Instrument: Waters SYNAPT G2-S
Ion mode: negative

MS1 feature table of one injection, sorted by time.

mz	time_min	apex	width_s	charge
505.801	13.66	3.5e2	31	-
136.863	13.66	3.2e2	23	-
401.802	13.66	2.6e2	33	-
194.905	13.72	1.4e3	40	-
263.864	13.72	1.2e3	20	-
135.902	13.72	8.9e2	33	-
218.868	13.72	7.8e2	36	-
323.854	13.72	6.9e2	36	-
391.841	13.72	6.1e2	12	-
217.861	13.72	5.7e2	31	-
550.794	13.72	5.4e2	20	-
326.902	13.72	5.2e2	28	-
225.897	13.72	4.9e2	33	-
245.066	13.72	4.9e2	15	-
443.827	13.72	4.8e2	28	-
394.890	13.72	4.3e2	31	-
311.833	13.72	4.3e2	48	-
247.892	13.72	4.2e2	36	-
233.929	13.72	3.9e2	35	-
162.933	13.72	3.7e2	23	-
190.873	13.72	3.2e2	20	-
227.896	13.72	2.4e2	36	-
495.842	13.72	2.1e2	64	-
149.907	13.78	1.0e3	44	-
294.829	13.78	9.5e2	31	-
291.883	13.78	9.4e2	36	-
163.941	13.78	8.8e2	35	-
350.858	13.78	7.6e2	23	-
427.856	13.78	7.4e2	43	-
196.913	13.78	6.6e2	20	-
237.907	13.78	6.4e2	48	-
161.926	13.78	6.1e2	48	-
463.768	13.78	5.1e2	28	-
495.736	13.78	4.8e2	31	-
375.842	13.78	4.8e2	36	-
410.809	13.78	4.4e2	24	-
537.765	13.78	4.0e2	28	-
618.784	13.78	4.0e2	23	-
206.971	13.78	3.9e2	48	-
624.800	13.78	3.8e2	62	-
498.782	13.78	3.6e2	28	-
595.695	13.78	3.4e2	35	-
379.818	13.78	3.3e2	39	-
205.933	13.78	3.2e2	16	-
489.829	13.78	3.1e2	28	-
137.899	13.78	3.1e2	20	-
440.886	13.78	2.8e2	36	-
475.801	13.78	2.8e2	35	-
673.741	13.78	2.8e2	31	-
416.847	13.78	2.4e2	43	-
508.772	13.78	2.0e2	31	-
143.935	13.86	7.7e2	36	-
482.810	13.86	7.0e2	23	-
193.917	13.86	5.6e2	20	-
475.834	13.86	5.6e2	15	-
395.778	13.86	5.4e2	28	-
605.754	13.86	5.2e2	16	-
392.778	13.86	4.7e2	43	-
354.833	13.86	4.1e2	23	-
776.633	13.86	4.1e2	16	-
469.782	13.86	4.0e2	20	-
152.923	13.86	3.6e2	28	-
241.900	13.86	3.5e2	56	-
241.880	13.86	3.0e2	39	-
634.756	13.86	3.0e2	28	-
339.826	13.86	2.9e2	28	-
501.859	13.86	2.5e2	36	-
274.858	13.86	2.4e2	23	-
197.902	13.86	2.3e2	39	-
227.884	13.86	2.3e2	39	-
478.769	13.86	2.3e2	35	-
437.850	13.86	2.2e2	28	-
203.904	13.86	1.9e2	51	-
411.786	13.86	1.8e2	28	-
673.672	13.86	1.5e2	24	-
492.803	13.91	1.1e3	35	1
556.814	13.91	6.1e2	24	-
117.936	13.91	5.7e2	43	-
388.801	13.91	4.2e2	23	-
346.841	13.91	4.1e2	28	-
428.794	13.91	3.8e2	36	-
574.756	13.91	3.7e2	44	-
582.772	13.91	3.0e2	36	-
191.936	13.91	2.9e2	48	-
422.824	13.91	2.9e2	39	-
260.862	13.91	2.8e2	31	-
199.941	13.91	2.8e2	48	-
244.880	13.91	2.8e2	71	-
398.864	13.91	2.5e2	28	-
147.935	13.91	2.5e2	28	-
358.827	13.91	1.5e2	28	-
423.815	13.91	1.4e2	31	-
446.797	13.91	1.3e2	28	-
507.771	13.91	1.2e2	24	-
488.826	13.99	1.0e3	35	-
278.852	13.99	8.0e2	39	-
339.866	13.99	7.8e2	39	-
211.908	13.99	7.2e2	60	-
418.843	13.99	5.5e2	24	-
531.754	13.99	4.8e2	35	-
